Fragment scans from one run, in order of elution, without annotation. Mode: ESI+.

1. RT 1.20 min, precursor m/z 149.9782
149.9777   1.000
138.0507   0.109
132.0110   0.105
128.0156   0.097
109.0639   0.092
139.9798   0.091
121.0309   0.088
90.9777   0.085
115.0122   0.085
133.0881   0.076
123.0789   0.074
104.0082   0.068
130.9342   0.067
104.9572   0.058
146.0275   0.036
131.9256   0.020

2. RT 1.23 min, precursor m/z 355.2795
355.2843   1.000
282.0624   0.200
311.1845   0.188
297.2429   0.184
285.1727   0.177
332.9048   0.177
182.1093   0.169
308.7554   0.157
331.2094   0.157
330.1790   0.153
197.9627   0.122
213.9162   0.122
353.3443   0.086
224.9828   0.078
202.0591   0.024

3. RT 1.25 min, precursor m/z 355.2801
355.2783   1.000
145.0514   0.187
299.0690   0.184
195.0033   0.181
286.0900   0.178
177.0582   0.172
339.1986   0.172
102.0509   0.169
319.9710   0.169
113.9657   0.166
211.1889   0.160
191.0674   0.151
194.1132   0.148
268.0606   0.142
203.1798   0.139
234.9490   0.127
202.9758   0.124
289.0398   0.115
137.1389   0.103
287.0862   0.100
267.0493   0.097
245.0410   0.094

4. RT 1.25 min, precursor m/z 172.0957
144.9628   1.000
112.0825   0.904
125.9908   0.877
111.0431   0.794
153.0898   0.781
125.0575   0.767
79.0538   0.698
155.1060   0.657
95.0460   0.575
113.0951   0.520
104.0123   0.493
125.0953   0.479
99.0409   0.466
113.0422   0.438
135.0817   0.383

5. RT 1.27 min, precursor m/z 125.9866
84.9598   1.000
102.0369   0.638
114.0272   0.638
121.9293   0.619
115.0267   0.600
79.0155   0.514
88.0287   0.476
106.0456   0.457
112.9598   0.419

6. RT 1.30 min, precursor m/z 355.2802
355.2826   1.000
211.0675   0.329
314.3134   0.315
203.0437   0.296
295.2341   0.278
252.1940   0.273
321.1669   0.269
140.0668   0.227
295.2033   0.208
302.8972   0.208
274.9361   0.204
212.0332   0.199
191.0755   0.194
303.0495   0.194
353.2029   0.194
291.1255   0.190
223.0635   0.185
342.4208   0.185
199.0551   0.176
297.2358   0.176
349.1303   0.171
332.2122   0.153

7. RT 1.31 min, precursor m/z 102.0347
88.0235   1.000
79.0174   0.933
100.0375   0.696
97.0294   0.556
80.0165   0.489
102.0348   0.459

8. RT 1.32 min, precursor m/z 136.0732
98.9716   1.000
132.0421   0.968
116.9304   0.952
129.0303   0.807
109.1034   0.774
92.0522   0.726
125.0553   0.452

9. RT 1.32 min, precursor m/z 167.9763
167.9771   1.000
84.9644   0.383
126.0287   0.322
151.0403   0.317
149.1017   0.304
139.0218   0.296
149.9675   0.291
86.9632   0.287
147.0502   0.270
125.9887   0.261
150.0280   0.248
108.9373   0.244
97.0645   0.235
105.9596   0.230
148.9367   0.226
139.9821   0.213
154.9673   0.213
144.9651   0.187
126.9515   0.161
151.0671   0.104

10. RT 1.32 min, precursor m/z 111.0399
102.0368   1.000
99.0142   0.855
87.0051   0.771
106.0169   0.470
88.0100   0.301

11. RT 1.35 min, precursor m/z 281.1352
281.1373   1.000
186.0418   0.715
93.0717   0.698
265.1489   0.621
147.0455   0.612
123.1176   0.526
191.1801   0.526
256.9201   0.517
87.0652   0.491
261.1468   0.491
245.2278   0.483
265.2590   0.466
221.0284   0.440
222.0818   0.414
186.1123   0.405
267.1565   0.405
137.1273   0.396
166.9636   0.379
176.0333   0.371
263.1263   0.354
270.9391   0.354
169.9697   0.345

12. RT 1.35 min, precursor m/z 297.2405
257.2475   1.000
239.2366   0.939
187.1688   0.299
297.2419   0.280
221.1082   0.273
286.1404   0.273
135.1210   0.261
240.2504   0.246
169.1982   0.242
237.1154   0.239
109.0972   0.220
224.9947   0.208
251.2384   0.208
275.0846   0.208
200.9191   0.201
258.2505   0.201
281.0883   0.197
83.0900   0.193
181.1207   0.182
201.1841   0.182
189.0557   0.174
89.0613   0.170

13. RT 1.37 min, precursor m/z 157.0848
157.0812   1.000
106.9627   0.588
123.0867   0.529
121.1010   0.507
139.1180   0.507
106.9962   0.434
111.0788   0.397
124.0835   0.346
129.0326   0.228
116.9606   0.154

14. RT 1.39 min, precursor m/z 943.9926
943.9879   1.000
569.2275   0.155
755.0134   0.150
221.1171   0.142
685.8826   0.132
220.1397   0.122
789.9263   0.115
224.0980   0.110
828.1493   0.110
192.0965   0.105
366.2215   0.102
780.6116   0.102
351.8698   0.097
485.0230   0.097
471.1611   0.095
597.9692   0.095
727.0143   0.090
743.5638   0.090
604.9608   0.088
940.9779   0.088
159.1103   0.085
464.0036   0.085

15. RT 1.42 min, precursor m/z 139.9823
139.9828   1.000
121.9720   0.493
98.9545   0.385
82.0314   0.303
113.0570   0.290
126.9615   0.285
123.0845   0.235
97.0625   0.195
116.9692   0.177

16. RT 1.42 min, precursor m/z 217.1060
217.1057   1.000
126.9790   0.445
171.0626   0.402
135.1140   0.390
172.1016   0.390
155.0144   0.384
113.9678   0.317
176.0570   0.317
146.9972   0.287
186.0065   0.287
175.9937   0.250
181.0832   0.244
128.9784   0.238
173.0967   0.195
199.0916   0.177
158.9173   0.122
158.0788   0.116
186.1964   0.104

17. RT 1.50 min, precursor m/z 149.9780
149.9787   1.000
138.0601   0.140
128.0216   0.103
90.0547   0.098
137.9971   0.092
130.9570   0.088
107.0779   0.087
132.0056   0.079
132.0741   0.079
84.9597   0.077
121.9711   0.077
132.9987   0.068
118.9383   0.066

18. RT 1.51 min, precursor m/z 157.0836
121.1075   1.000
153.0455   0.743
106.9940   0.730
93.0710   0.718
124.9998   0.667
116.9778   0.564
128.0184   0.500
110.1296   0.372
132.1312   0.231

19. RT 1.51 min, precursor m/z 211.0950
211.0944   1.000
177.0979   0.569
153.0578   0.425
175.9753   0.381
149.0605   0.369
167.0741   0.337
151.9750   0.331
193.0842   0.331
89.0614   0.312
123.1110   0.294
200.0915   0.281
108.0862   0.269
102.9849   0.250
149.9779   0.244
168.0752   0.238
198.0523   0.238
137.0994   0.194
143.9927   0.181
187.9884   0.137
123.0471   0.119
148.9270   0.069

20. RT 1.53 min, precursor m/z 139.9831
139.9833   1.000
116.9625   0.383
93.0735   0.261
115.9736   0.239
99.9352   0.235
111.0431   0.227
126.9596   0.208
121.0377   0.193
128.9603   0.178
98.9835   0.174
117.9603   0.151

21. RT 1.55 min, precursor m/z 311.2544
311.2572   1.000
285.2833   0.416
286.0965   0.348
284.1260   0.319
121.0979   0.314
238.0090   0.309
245.0532   0.309
125.0330   0.300
165.0527   0.300
245.0283   0.275
253.0533   0.271
267.0036   0.271
269.2432   0.271
141.0921   0.266
145.0560   0.266
125.0597   0.261
271.2662   0.251
159.9865   0.246
250.1396   0.242
111.1162   0.237
248.9870   0.237
275.0810   0.237

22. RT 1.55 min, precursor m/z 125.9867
84.9596   1.000
82.0674   0.625
109.1033   0.270
97.9891   0.211
115.0441   0.204
124.0435   0.191

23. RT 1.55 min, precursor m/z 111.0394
83.0627   1.000
96.0116   0.957
95.9570   0.761
99.0120   0.652
87.0050   0.641
100.0328   0.630
109.0327   0.630
97.0272   0.620
98.9360   0.457

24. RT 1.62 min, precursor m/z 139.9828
139.9831   1.000
116.9660   0.328
98.9568   0.200
102.9688   0.198
99.0112   0.117
105.0225   0.104
98.9855   0.101
95.0867   0.099
121.0397   0.097
80.9422   0.095
117.9646   0.090
122.0369   0.090
97.0293   0.086
109.0204   0.068
99.0528   0.049
124.0215   0.044
118.0705   0.020

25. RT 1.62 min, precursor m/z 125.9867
84.9619   1.000
106.0293   0.765
106.9936   0.736
109.0266   0.515

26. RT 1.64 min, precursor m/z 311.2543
311.2571   1.000
114.0909   0.342
101.0572   0.307
85.1026   0.281
153.0208   0.264
272.2659   0.264
127.1471   0.255
148.0669   0.255
274.0402   0.255
252.1940   0.251
167.8716   0.242
184.0433   0.242
211.1714   0.242
113.1310   0.234
146.9972   0.234
275.2032   0.234
169.0172   0.225
249.1158   0.225
171.0080   0.221
83.0247   0.216
184.9938   0.208
172.1042   0.203

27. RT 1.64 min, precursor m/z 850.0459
807.9922   1.000
195.1060   0.234
181.0831   0.221
500.0231   0.218
574.0184   0.209
475.2693   0.203
675.9686   0.187
337.9547   0.184
756.1442   0.184
216.9566   0.181
579.8297   0.178
169.0818   0.174
406.7923   0.174
337.0964   0.165
615.3367   0.165
479.0125   0.162
494.3579   0.162
303.1498   0.150
359.9482   0.150
602.9671   0.143
437.9905   0.140
319.9460   0.137

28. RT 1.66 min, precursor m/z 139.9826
139.9827   1.000
116.9657   0.339
121.9696   0.288
126.9617   0.209
120.9784   0.193
97.0662   0.153
132.9436   0.153
96.9000   0.146
95.0840   0.130
123.0382   0.130
83.0302   0.124
80.9475   0.117
121.0396   0.117
114.9674   0.112
82.0260   0.110
122.0259   0.101
121.0987   0.094
117.9797   0.085
98.9855   0.043

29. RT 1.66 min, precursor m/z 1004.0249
943.9859   1.000
181.1046   0.190
542.0031   0.185
944.9814   0.185
844.6844   0.167
566.9528   0.149
367.0663   0.147
944.0962   0.147
84.9083   0.134
600.9283   0.134
799.3857   0.132
307.1505   0.129
826.7535   0.124
891.8310   0.116
945.9847   0.116
607.0992   0.114
281.1382   0.109
745.6736   0.104
387.1200   0.101
502.9079   0.101
979.9822   0.101
817.6271   0.099

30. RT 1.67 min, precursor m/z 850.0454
808.0032   1.000
850.0476   0.429
334.2117   0.243
315.1987   0.223
339.9421   0.223
798.8012   0.219
809.0432   0.219
563.9839   0.215
203.0324   0.211
236.9491   0.211
470.9494   0.211
734.8773   0.211
256.9678   0.206
379.0191   0.206
271.9511   0.202
717.4185   0.198
225.9230   0.186
319.9211   0.186
348.9817   0.186
342.9213   0.182
471.9422   0.182
227.1677   0.178

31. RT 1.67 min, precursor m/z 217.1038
158.0824   1.000
155.0069   0.585
111.0424   0.553
217.1031   0.537
183.0951   0.496
125.0907   0.463
130.9728   0.455
172.1042   0.431
183.1812   0.431
193.9497   0.423
174.9903   0.415
177.1137   0.390
186.9241   0.374
176.0121   0.358
155.9836   0.342
173.0810   0.342
194.9422   0.342
177.0000   0.293
176.0332   0.114

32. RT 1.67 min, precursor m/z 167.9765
167.9766   1.000
145.0082   0.260
125.9891   0.252
113.0612   0.236
126.9522   0.225
105.0693   0.221
149.9641   0.217
139.0757   0.213
108.9394   0.209
125.0597   0.209
84.9581   0.205
121.0943   0.202
151.9505   0.202
143.9949   0.194
150.0158   0.194
144.9609   0.190
111.0431   0.178
95.0789   0.174
151.0940   0.174
98.9578   0.167
107.0449   0.155
123.0801   0.147

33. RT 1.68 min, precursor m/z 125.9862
84.9626   1.000
114.0251   0.702
108.9661   0.524
123.0316   0.419
125.9841   0.347
109.0182   0.105
111.0242   0.105

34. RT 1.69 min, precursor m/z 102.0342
88.0227   1.000
97.0302   0.335
79.0177   0.280
100.0347   0.145
84.9597   0.137
91.0271   0.113
88.0698   0.096
99.1340   0.043

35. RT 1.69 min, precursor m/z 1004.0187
943.9840   1.000
944.9870   0.494
667.4934   0.336
719.7429   0.291
630.8547   0.282
204.1104   0.257
717.1105   0.253
893.8932   0.253
212.0856   0.245
315.2025   0.237
823.8759   0.237
175.0746   0.228
628.0893   0.228
945.0469   0.228
118.9709   0.216
571.2502   0.212
783.5308   0.212
157.0832   0.199
449.2714   0.199
219.0645   0.195
692.8618   0.195
862.0555   0.187

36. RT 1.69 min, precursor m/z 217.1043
217.1054   1.000
199.9735   0.342
183.1411   0.337
164.1092   0.327
194.9507   0.322
208.1090   0.317
155.0690   0.312
186.9351   0.312
158.9199   0.307
105.0347   0.302
190.0110   0.302
158.0843   0.297
172.0966   0.287
140.1493   0.277
125.1310   0.272
154.9947   0.272
146.0853   0.267
97.9912   0.252
198.0356   0.252
113.9615   0.208
140.9082   0.198
176.9340   0.193

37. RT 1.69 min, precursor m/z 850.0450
808.0029   1.000
809.0114   0.741
850.0400   0.639
107.0862   0.458
563.9798   0.458
416.9355   0.422
543.7083   0.385
543.9791   0.380
481.4571   0.367
451.9511   0.355
441.0293   0.349
652.3208   0.343
391.9348   0.337
377.0636   0.331
319.9285   0.319
585.1561   0.319
239.1271   0.313
702.3921   0.313
268.1519   0.307
808.8914   0.307
411.9333   0.301
675.9846   0.301

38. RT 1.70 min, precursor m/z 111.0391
98.5131   1.000
87.0031   0.592
99.5124   0.432
99.5312   0.393
79.0188   0.350
90.5308   0.315
94.7652   0.277
89.5047   0.155
91.3251   0.121
90.6462   0.087

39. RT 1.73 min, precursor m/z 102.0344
79.0191   1.000
97.0281   0.817
88.0249   0.542
100.0326   0.458
84.9615   0.303

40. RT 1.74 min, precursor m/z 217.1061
217.1078   1.000
151.0477   0.215
177.9588   0.180
173.9453   0.158
158.0813   0.149
194.9451   0.147
152.1516   0.135
87.0448   0.128
183.0092   0.121
173.0785   0.116
158.1438   0.111
186.0771   0.109
197.9880   0.109
155.0738   0.106
214.8769   0.102
199.0888   0.097
128.1129   0.092
139.0781   0.087
202.0338   0.087
190.0191   0.076
170.9795   0.073

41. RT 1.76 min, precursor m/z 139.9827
139.9819   1.000
98.0640   0.314
82.0279   0.262
120.0445   0.247
94.0293   0.240
98.9559   0.229
113.1057   0.225
95.0887   0.210
95.0480   0.207
97.0724   0.207
121.9689   0.207
123.0758   0.203
111.1186   0.196
126.9639   0.181
122.9744   0.148
116.9649   0.144
138.0508   0.136
120.9370   0.070
82.0711   0.033

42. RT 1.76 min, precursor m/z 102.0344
79.0188   1.000
88.0240   0.788
83.9822   0.272
89.0276   0.187
84.9597   0.136
82.0243   0.048

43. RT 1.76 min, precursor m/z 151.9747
151.9760   1.000
135.1280   0.171
122.9479   0.149
89.0614   0.141
142.9783   0.128
112.0763   0.123
125.0554   0.123
142.0148   0.113
107.9974   0.040

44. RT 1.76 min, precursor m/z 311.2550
311.2546   1.000
129.0688   0.249
270.7921   0.229
128.1152   0.205
139.0078   0.195
230.8866   0.189
140.1211   0.182
251.0778   0.182
168.1423   0.175
172.0966   0.172
197.9461   0.165
275.1968   0.165
228.2029   0.158
113.1353   0.155
248.2476   0.151
121.1054   0.148
127.0755   0.141
161.0825   0.141
162.1364   0.141
232.1783   0.128
249.1129   0.128
293.1782   0.077

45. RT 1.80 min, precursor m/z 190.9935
167.9787   1.000
87.0442   0.389
149.9668   0.361
130.0877   0.343
155.1010   0.253
139.9821   0.210
144.1052   0.207
148.9585   0.198
132.9643   0.191
172.9999   0.188
101.0612   0.185
168.9758   0.179
105.9780   0.176
175.2191   0.173
161.0420   0.167
127.9778   0.161
101.9806   0.157
150.0694   0.157
150.9669   0.154
131.0798   0.151
113.0654   0.130
162.0122   0.120

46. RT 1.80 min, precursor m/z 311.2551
311.2548   1.000
226.0305   0.376
264.9805   0.376
171.9921   0.371
254.1013   0.365
100.0505   0.343
293.0724   0.343
273.0702   0.320
235.0422   0.315
85.1026   0.309
99.1180   0.303
160.9865   0.275
209.1109   0.225
223.1347   0.225
201.0599   0.219
142.9995   0.214
234.8788   0.163

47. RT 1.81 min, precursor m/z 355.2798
355.2800   1.000
163.0056   0.317
312.9227   0.313
227.0749   0.259
248.0939   0.259
353.2172   0.251
313.9927   0.239
103.0817   0.226
245.0627   0.226
293.2902   0.218
309.0837   0.218
321.1134   0.218
319.1819   0.210
311.0687   0.202
156.0308   0.185
338.1192   0.185
332.0528   0.181
189.1595   0.177
155.1084   0.169
178.9759   0.152
337.0854   0.152
173.9950   0.082

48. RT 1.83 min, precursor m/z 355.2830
355.2843   1.000
214.9234   0.336
260.9476   0.269
217.0768   0.250
247.1117   0.239
270.9882   0.231
353.3406   0.202
221.0727   0.198
342.0201   0.194
142.0407   0.190
314.3170   0.190
333.1333   0.183
101.0672   0.175
263.0844   0.172
167.0895   0.168
195.1088   0.168
257.1942   0.168
294.2137   0.164
268.8717   0.153
333.9212   0.153
353.2621   0.153
312.9404   0.146

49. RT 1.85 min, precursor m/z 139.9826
139.9848   1.000
126.9611   0.446
98.0226   0.389
121.9688   0.363
98.9557   0.347
81.0746   0.337
121.0484   0.332
130.9797   0.270
116.9661   0.264
123.0801   0.244
127.9621   0.244
97.9931   0.233
123.0382   0.228
82.0240   0.223
103.0575   0.166
117.9754   0.114
122.0633   0.114

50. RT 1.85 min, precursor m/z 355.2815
355.2816   1.000
301.2216   0.285
294.1523   0.263
111.0808   0.218
315.9228   0.206
195.1033   0.174
336.2137   0.158
271.9086   0.155
263.0038   0.149
257.2484   0.142
170.0786   0.136
286.1841   0.133
353.7219   0.133
209.0822   0.130
295.0771   0.127
302.0364   0.127
280.8151   0.120
225.0603   0.098
335.0956   0.092
213.1086   0.082
214.9934   0.082
311.1775   0.073

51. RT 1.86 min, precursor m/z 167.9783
167.9769   1.000
126.9477   0.965
149.9670   0.835
156.9884   0.591
125.9873   0.557
85.0660   0.548
149.1308   0.522
123.0801   0.504
97.9892   0.478
144.9628   0.478
84.9596   0.469
139.0781   0.443
143.9967   0.443
149.0313   0.426
139.0124   0.417
125.9573   0.391
139.9798   0.356
107.0799   0.330
128.0184   0.330
150.0646   0.330
105.9637   0.287
159.0952   0.183

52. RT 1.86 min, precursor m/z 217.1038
217.1017   1.000
197.1077   0.590
154.9946   0.536
97.0704   0.527
158.0338   0.504
174.9937   0.496
134.0739   0.472
159.0451   0.465
155.0738   0.457
101.0632   0.417
97.9971   0.409
163.0768   0.386
201.1164   0.378
182.1200   0.339
193.9941   0.315
113.9593   0.299
146.9972   0.276
194.9478   0.276
198.1054   0.150

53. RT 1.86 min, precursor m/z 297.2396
257.2458   1.000
239.2335   0.362
149.9818   0.179
246.8836   0.162
210.0867   0.159
256.0127   0.150
275.2494   0.150
181.0977   0.147
258.2473   0.147
141.0190   0.138
109.1055   0.135
181.0458   0.128
83.0827   0.126
97.0645   0.126
153.0012   0.126
240.2435   0.126
223.0605   0.123
103.0434   0.121
219.2056   0.121
297.2378   0.114
118.0899   0.111
255.9809   0.111

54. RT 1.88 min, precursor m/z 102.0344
79.0202   1.000
88.0233   0.710
88.0081   0.640
91.0333   0.631
97.0292   0.535
80.0183   0.421

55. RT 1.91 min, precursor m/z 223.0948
141.9601   1.000
97.9734   0.878
164.9556   0.816
201.1388   0.653
180.9448   0.623
201.0824   0.613
123.0778   0.592
191.0672   0.592
109.0971   0.572
206.1974   0.562
180.0786   0.469
190.9683   0.469
198.9737   0.469
121.0615   0.439
159.9690   0.439
167.0997   0.429
211.9087   0.429
116.0507   0.418
135.0793   0.408
207.1434   0.347
205.0884   0.316
168.0777   0.296

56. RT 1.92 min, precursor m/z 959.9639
959.9683   1.000
181.0876   0.352
720.1904   0.236
193.1229   0.181
280.0826   0.179
131.0821   0.155
254.1045   0.155
860.0073   0.155
480.4801   0.153
778.3857   0.150
223.0932   0.140
778.8628   0.140
249.1472   0.137
265.0712   0.137
651.0566   0.135
266.1826   0.132
351.9257   0.130
957.7368   0.130
807.2180   0.127
824.3832   0.122
635.3964   0.117
902.0244   0.117

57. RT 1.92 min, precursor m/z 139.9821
139.9816   1.000
97.0678   0.350
82.0297   0.319
118.0337   0.280
126.9633   0.177
128.0453   0.177
117.0251   0.171
113.9657   0.154
127.0552   0.151
98.9601   0.146
121.9710   0.143
116.9735   0.137
80.9421   0.132
97.9931   0.129
95.0789   0.126

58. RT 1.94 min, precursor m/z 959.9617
959.9607   1.000
958.0026   0.328
841.1411   0.313
449.9962   0.249
646.9848   0.238
649.4700   0.234
224.1070   0.226
672.5310   0.226
265.1425   0.223
246.9243   0.211
734.6191   0.211
443.5126   0.204
789.9655   0.189
228.9091   0.185
589.3472   0.181
712.0403   0.181
678.9962   0.174
657.9892   0.170
262.1823   0.166
706.8563   0.166
725.8677   0.162
700.5858   0.151

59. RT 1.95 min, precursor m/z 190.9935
167.9772   1.000
130.0877   0.316
139.9827   0.285
148.9756   0.273
168.0881   0.261
166.9816   0.249
150.9939   0.245
190.9949   0.245
136.9458   0.221
156.1303   0.217
169.9801   0.217
108.9415   0.213
149.9640   0.194
125.9855   0.178
144.9580   0.178
181.0699   0.166
98.9579   0.150
147.9872   0.150
138.9843   0.111

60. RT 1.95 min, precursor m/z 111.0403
88.0269   1.000
99.0147   0.457
87.0037   0.446
79.0203   0.366
98.0148   0.217
87.0856   0.109

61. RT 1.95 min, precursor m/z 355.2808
355.2808   1.000
141.0946   0.350
297.0749   0.340
321.1991   0.311
234.1514   0.306
240.9596   0.281
296.1367   0.267
331.2130   0.262
141.1725   0.257
270.0891   0.248
353.2510   0.248
315.8310   0.238
297.2394   0.223
256.8692   0.214
189.1295   0.189
297.0406   0.189
339.2206   0.184
173.0706   0.180
350.9419   0.180
148.0743   0.155
205.0459   0.141
296.3044   0.141

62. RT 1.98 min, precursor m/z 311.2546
311.2542   1.000
242.9232   0.248
197.8873   0.238
212.0826   0.206
155.1060   0.199
285.0654   0.184
309.1923   0.181
293.2155   0.174
295.1848   0.174
99.0449   0.170
213.1319   0.170
259.0468   0.170
284.0961   0.170
269.0478   0.160
275.1934   0.160
121.0988   0.156
182.1147   0.156
181.0110   0.149
183.1436   0.145
271.0112   0.142
303.0565   0.142
254.9197   0.138

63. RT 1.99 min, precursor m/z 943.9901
943.9904   1.000
613.8830   0.229
636.5095   0.216
212.0912   0.196
776.9887   0.189
728.0117   0.186
644.8626   0.176
263.2328   0.166
939.8317   0.166
457.1175   0.163
720.9376   0.156
716.8972   0.153
615.0608   0.146
746.5809   0.146
454.7531   0.136
658.5247   0.136
563.8945   0.130
251.1187   0.126
398.9636   0.126
792.7393   0.123
635.0257   0.120
249.1535   0.113

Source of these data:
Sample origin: Homo sapiens
MS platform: maXis
Preparation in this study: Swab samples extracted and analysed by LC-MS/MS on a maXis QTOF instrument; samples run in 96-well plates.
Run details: material: skin of right hand
Study: Amazon skin and environmental samples
MassIVE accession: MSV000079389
